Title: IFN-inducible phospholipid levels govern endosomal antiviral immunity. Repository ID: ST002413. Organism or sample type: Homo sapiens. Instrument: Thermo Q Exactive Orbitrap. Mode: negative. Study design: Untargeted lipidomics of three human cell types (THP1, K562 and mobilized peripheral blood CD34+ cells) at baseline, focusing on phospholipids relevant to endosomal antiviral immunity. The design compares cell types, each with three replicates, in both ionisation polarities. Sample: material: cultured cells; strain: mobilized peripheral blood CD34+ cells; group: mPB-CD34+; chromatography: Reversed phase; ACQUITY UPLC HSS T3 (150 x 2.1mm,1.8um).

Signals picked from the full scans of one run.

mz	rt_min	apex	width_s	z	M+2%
172.098	7.63	4.0e3	28	-	-
365.238	7.64	2.9e4	4	-	-
566.349	7.64	1.1e4	4	-	-
305.024	7.64	6.8e3	12	-	-
352.979	7.64	5.1e3	12	-	-
288.949	7.64	4.8e3	17	-	-
697.360	7.64	4.5e3	7	-	-
237.187	7.64	4.4e3	10	-	-
523.332	7.64	4.2e3	10	-	-
297.208	7.64	4.0e3	18	-	-
152.035	7.66	5.6e3	83	-	-
236.871	7.66	4.7e3	27	-	-
211.064	7.66	4.6e3	21	-	-
303.962	7.66	4.2e3	31	-	-
327.128	7.67	1.2e4	5	-	-
636.391	7.67	9.8e3	6	-	-
255.223	7.67	5.6e3	40	-	-
309.207	7.67	5.1e3	12	-	-
387.028	7.67	4.7e3	7	-	-
295.139	7.67	4.2e3	9	-	-
301.167	7.68	6.7e3	13	-	-
637.326	7.68	6.2e3	20	-	-
156.990	7.68	6.2e3	85	-	-
318.159	7.68	5.2e3	11	-	-
461.157	7.68	4.9e3	5	-	-
460.332	7.68	4.7e3	22	-	-
223.029	7.68	4.7e3	5	-	-
451.364	7.68	4.4e3	7	-	-
296.261	7.68	4.2e3	22	-	-
195.103	7.68	3.9e3	24	-	-
204.114	7.68	3.7e3	9	-	-
422.329	7.69	1.5e4	8	-	-
431.318	7.69	5.1e3	4	-	-
159.066	7.69	4.7e3	29	-	-
271.193	7.69	3.9e3	31	-	-
295.191	7.70	5.7e3	8	-	-
874.656	7.70	4.4e3	5	-	-
407.917	7.70	3.8e3	5	-	-
450.361	7.70	2.2e4	8	-	-
436.345	7.70	2.1e4	8	-	-
789.216	7.70	7.5e3	6	-	-
167.071	7.70	4.5e3	50	-	-
448.139	7.70	4.2e3	9	-	-
160.979	7.70	4.0e3	3	-	-
333.258	7.70	3.8e3	3	-	-
704.453	7.71	4.2e3	3	-	-
268.237	7.72	4.6e3	63	-	-
423.333	7.72	4.1e3	6	-	-
437.348	7.73	7.5e3	9	-	-
577.168	7.73	5.5e3	5	-	-
155.082	7.73	4.8e3	61	-	-
519.151	7.73	3.8e3	14	-	-
327.234	7.75	2.5e4	4	-	-
215.005	7.75	4.4e3	31	-	-
217.076	7.75	4.2e3	6	-	-
150.067	7.76	1.7e4	6	-	-
237.150	7.76	5.7e3	24	-	-
594.344	7.76	5.2e3	4	-	-
1165.990	7.76	5.1e3	14	-	-
325.175	7.76	4.0e3	12	-	-
802.563	7.76	4.0e3	5	-	-
820.607	7.76	3.8e3	20	-	-
1281.003	7.76	3.8e3	8	-	-
327.292	7.77	2.4e4	4	1	-
221.082	7.77	4.7e3	21	-	-
214.153	7.77	4.3e3	22	-	-
238.949	7.77	4.2e3	20	-	-
174.861	7.77	4.1e3	2	-	-
432.196	7.77	4.0e3	7	-	-
652.386	7.77	3.9e3	4	-	-
251.166	7.77	3.8e3	10	-	-
474.340	7.78	2.4e4	11	1	-
265.218	7.78	6.1e3	11	-	-
638.370	7.78	5.8e3	12	-	-
315.895	7.78	4.5e3	13	-	-
450.317	7.78	4.3e3	6	-	-
788.584	7.79	3.9e3	6	-	-
416.024	7.79	3.7e3	4	-	-
452.280	7.80	1.9e4	4	1	-
1380.995	7.80	4.6e3	12	-	-
225.927	7.80	4.4e3	7	-	-
638.148	7.80	1.1e4	4	-	-
240.206	7.80	4.8e3	14	-	-
223.029	7.80	4.8e3	7	-	-
387.028	7.80	4.1e3	6	-	-
630.380	7.81	4.9e3	3	-	-
370.952	7.81	4.5e3	25	-	-
411.167	7.81	4.3e3	5	-	-
735.137	7.82	6.8e3	3	-	-
483.383	7.82	6.2e3	4	-	-
616.364	7.82	6.2e3	4	-	-
236.097	7.82	4.5e3	8	-	-
461.100	7.82	4.2e3	19	-	-
817.618	7.82	3.7e3	6	-	-
443.303	7.84	2.0e4	6	1	-
478.296	7.84	1.6e4	5	1	-
311.151	7.84	5.5e3	23	-	-
255.089	7.84	4.2e3	12	-	-
257.926	7.85	6.1e3	45	-	-
309.281	7.85	3.8e3	7	-	-
599.382	7.86	1.2e4	6	1	-
235.954	7.86	4.6e3	17	-	-
341.271	7.86	4.4e3	6	-	-
157.011	7.86	4.1e3	15	-	-
209.155	7.86	4.1e3	15	-	-
150.055	7.86	3.8e3	10	-	-
157.872	7.86	3.7e3	11	-	-
299.160	7.87	5.2e3	24	-	-
432.197	7.87	4.0e3	9	-	-
409.265	7.88	1.6e4	4	-	-
506.327	7.88	4.7e3	4	-	-
237.187	7.88	4.6e3	14	-	-
301.240	7.88	3.7e3	9	-	-
438.940	7.89	3.9e3	3	-	-
587.331	7.90	5.4e3	10	-	-
210.932	7.90	4.6e3	36	-	-
321.212	7.90	4.0e3	7	-	-
325.168	7.91	1.5e4	21	-	-
561.382	7.91	8.1e3	5	-	-
297.048	7.91	5.7e3	3	-	-
174.992	7.91	4.4e3	6	-	-
802.600	7.91	4.3e3	24	-	-
183.077	7.91	3.8e3	15	-	-
613.399	7.93	1.4e4	5	1	-
395.246	7.93	6.4e3	3	-	-
266.152	7.93	4.4e3	13	-	-
227.042	7.93	4.4e3	6	-	-
437.109	7.93	4.4e3	8	-	-
753.566	7.93	4.3e3	11	-	-
337.207	7.93	3.9e3	9	-	-
205.110	7.93	3.8e3	4	-	-
762.568	7.93	4.5e3	6	-	-
253.145	7.93	4.2e3	3	-	-
204.114	7.93	4.2e3	13	-	-
774.532	7.93	3.9e3	16	-	-
561.225	7.93	3.9e3	11	-	-
489.279	7.94	1.7e4	3	-	-
271.193	7.94	4.2e3	17	-	-
202.940	7.94	4.0e3	5	-	-
255.247	7.95	6.2e3	10	-	-
461.158	7.95	5.5e3	6	-	-
183.114	7.95	4.8e3	13	-	-
200.137	7.95	4.0e3	20	-	-
413.187	7.95	3.8e3	16	-	-
255.136	7.97	5.7e3	5	-	-
223.020	7.97	4.7e3	15	-	-
438.940	7.97	4.2e3	3	-	-
166.993	7.97	4.0e3	9	-	-
652.346	7.97	9.1e3	19	-	-
699.498	7.97	5.5e3	9	-	-
835.629	7.97	4.6e3	13	-	-
193.087	7.97	4.4e3	17	-	-
242.874	7.97	4.1e3	9	-	-
509.353	7.97	4.1e3	6	-	-
195.103	7.97	3.9e3	6	-	-
528.311	7.98	1.2e4	4	-	-
325.669	7.98	7.7e3	10	-	-
164.895	7.98	4.3e3	15	-	-
538.166	7.98	3.8e3	11	-	-
776.583	7.99	5.2e3	15	-	-
303.234	7.99	4.5e3	3	-	-
284.196	7.99	4.1e3	9	-	-
188.083	7.99	3.9e3	4	-	-
471.335	8.00	9.4e3	8	-	-
453.291	8.00	7.9e3	3	-	-
255.089	8.00	4.1e3	13	-	-
593.162	8.00	4.0e3	7	-	-
457.319	8.02	2.3e4	5	1	-
239.129	8.02	6.3e3	31	-	-
391.022	8.02	5.0e3	42	-	-
279.165	8.02	4.6e3	9	-	-
216.014	8.02	4.4e3	21	-	-
872.642	8.02	4.4e3	5	-	-
232.062	8.02	4.1e3	15	-	-
352.979	8.02	4.1e3	12	-	-
223.083	8.02	4.0e3	16	-	-
186.122	8.02	3.9e3	7	-	-
651.343	8.03	1.8e4	22	-	-
384.178	8.03	1.6e4	143	-	-
271.086	8.03	5.4e3	7	-	-
403.197	8.03	5.3e3	20	-	-
365.142	8.03	5.0e3	25	-	-
156.066	8.03	4.7e3	48	-	-
361.261	8.03	4.2e3	3	-	-
858.626	8.03	4.0e3	15	-	-
422.081	8.03	3.9e3	11	-	-
256.201	8.03	3.7e3	9	-	-
182.988	8.04	4.4e3	12	-	-
192.911	8.04	3.8e3	17	-	-
242.185	8.05	7.0e3	44	-	-
541.307	8.05	4.1e3	8	-	-
309.281	8.05	4.0e3	8	-	-
253.146	8.05	3.7e3	6	-	-
349.276	8.06	7.9e3	5	-	-
497.317	8.06	7.1e3	2	-	-
802.563	8.06	5.5e3	10	-	-
225.927	8.06	4.6e3	9	-	-
489.192	8.06	4.3e3	37	-	-
367.360	8.06	4.2e3	16	-	-
174.992	8.06	4.0e3	8	-	-
